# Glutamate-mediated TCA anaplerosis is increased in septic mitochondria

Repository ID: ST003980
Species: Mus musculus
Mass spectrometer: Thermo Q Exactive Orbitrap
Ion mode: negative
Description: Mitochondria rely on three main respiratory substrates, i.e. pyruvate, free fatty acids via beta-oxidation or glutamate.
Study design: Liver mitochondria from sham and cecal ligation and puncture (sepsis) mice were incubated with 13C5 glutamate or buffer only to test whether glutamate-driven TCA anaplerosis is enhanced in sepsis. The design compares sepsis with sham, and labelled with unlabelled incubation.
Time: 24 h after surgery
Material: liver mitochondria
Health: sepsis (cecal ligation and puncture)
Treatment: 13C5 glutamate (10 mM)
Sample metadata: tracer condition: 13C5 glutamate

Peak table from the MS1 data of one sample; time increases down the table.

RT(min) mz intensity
29.87 210.151 4.1e6
29.87 389.292 1.6e6
29.87 425.303 1.3e6
29.88 401.259 2.9e5
29.89 415.319 3.3e5
29.89 184.171 2.0e5
29.90 287.224 3.8e5
29.90 323.235 2.8e5
29.90 279.146 2.6e5
29.92 279.164 5.6e5
29.93 283.265 4.2e6
29.93 555.351 7.3e5
29.94 505.259 1.7e6
29.94 268.229 6.5e5
29.94 359.256 4.2e5
29.94 278.225 4.1e5
29.94 376.262 3.5e5
29.94 257.155 2.8e5
29.94 377.232 2.5e5
29.94 569.275 2.1e5
29.95 328.250 5.1e5
29.97 529.259 5.6e5
29.97 355.297 2.0e5
29.98 232.171 4.0e5
29.98 358.207 2.4e5
29.98 428.209 2.3e5
30.00 393.350 3.0e5
30.01 199.171 2.2e6
30.02 283.265 4.3e6
30.02 323.169 8.9e5
30.02 384.222 2.9e5
30.03 311.184 2.6e5
30.03 311.152 2.0e5
30.04 394.176 3.5e5
30.05 385.308 3.3e5
30.05 77.794 2.9e5
30.05 325.287 2.9e5
30.05 643.444 2.5e5
30.05 806.499 2.0e5
30.06 280.160 7.4e5
30.06 183.012 7.0e5
30.06 277.185 3.9e5
30.06 623.346 2.1e5
30.06 362.246 2.0e5
30.07 125.097 3.3e6
30.07 393.173 1.7e6
30.07 203.129 9.7e5
30.07 347.245 5.7e5
30.07 243.197 4.3e5
30.07 143.108 3.8e5
30.07 284.224 3.2e5
30.07 408.223 2.0e5
30.07 399.360 1.9e5
30.08 481.259 3.0e6
30.08 198.150 2.2e5
30.09 293.213 9.1e5
30.09 311.181 7.6e5
30.09 842.503 2.0e5
30.13 391.310 4.2e5
30.13 443.387 3.1e5
30.14 360.222 1.9e6
30.16 283.265 4.5e6
30.16 271.229 1.1e6
30.16 481.314 4.9e5
30.16 417.323 2.7e5
30.17 397.228 2.7e6
30.17 269.207 1.7e6
30.17 283.229 5.6e5
30.17 371.293 3.7e5
30.18 343.229 5.7e5
30.18 184.135 1.9e5
30.19 369.277 6.6e5
30.20 469.439 4.3e5
30.21 480.311 1.8e6
30.21 247.171 3.4e5
30.21 402.278 3.1e5
30.22 478.295 2.1e6
30.22 401.292 3.7e5
30.22 444.407 2.4e5
30.22 611.527 2.1e5
30.23 391.263 1.9e6
30.24 326.188 9.9e5
30.24 313.239 7.5e5
30.24 250.182 4.5e5
30.26 429.371 2.3e5
30.27 441.254 1.1e6
30.27 332.272 2.6e5
30.27 305.174 2.2e5
30.28 293.213 4.0e6
30.28 319.229 2.0e6
30.28 337.287 6.5e5
30.28 465.335 2.2e5
30.29 317.213 4.0e5
30.31 415.355 2.9e6
30.32 421.228 1.1e6
30.32 291.201 4.3e5
30.32 841.499 3.4e5
30.32 481.259 2.6e5
30.33 643.290 9.0e5
30.33 485.280 7.6e5
